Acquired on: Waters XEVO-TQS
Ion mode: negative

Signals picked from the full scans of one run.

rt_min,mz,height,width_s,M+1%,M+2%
3.47,168.518,1.7e6,18,-,-
3.47,310.800,1.6e6,47,-,-
3.47,296.841,1.6e6,20,-,-
3.47,212.959,1.4e6,47,-,-
3.47,219.106,1.4e6,12,-,-
3.47,172.937,1.0e6,41,-,-
3.47,206.812,9.3e5,18,-,-
3.50,94.425,9.0e5,47,-,-
3.53,339.357,1.5e6,110,-,-
3.53,62.339,1.3e6,47,-,-
3.53,227.431,1.2e6,14,-,-
3.57,218.914,1.1e6,22,-,-
3.60,339.229,1.5e6,18,-,-
3.60,94.489,1.2e6,10,-,-
3.60,135.603,9.4e5,16,-,-
3.60,296.777,7.1e5,22,-,-
3.64,311.376,1.7e6,20,-,-
3.64,228.967,1.3e6,20,-,-
3.64,339.037,9.7e5,27,-,-
3.64,311.440,9.6e5,10,-,-
3.67,147.706,1.0e6,20,-,-
3.67,127.021,8.9e5,20,-,-
3.67,224.933,6.8e5,18,-,-
3.70,168.582,1.7e6,35,-,-
3.70,168.454,1.3e6,41,-,-
3.70,96.666,8.6e5,31,-,-
3.70,96.986,8.1e5,16,-,-
3.74,296.970,1.5e6,65,-,-
3.81,325.527,1.6e6,14,-,-
3.81,310.864,1.5e6,24,-,-
3.81,233.258,8.4e5,24,-,-
3.84,95.129,1.9e6,14,-,-
3.84,61.122,1.6e6,45,-,-
3.84,311.056,1.3e6,57,-,-
3.84,726.759,8.6e5,8,-,-
3.87,339.293,1.3e6,12,-,-
3.87,233.322,1.1e6,31,-,-
3.87,254.901,8.1e5,16,-,-
3.91,61.186,2.2e6,41,-,-
3.91,60.802,2.0e6,12,-,-
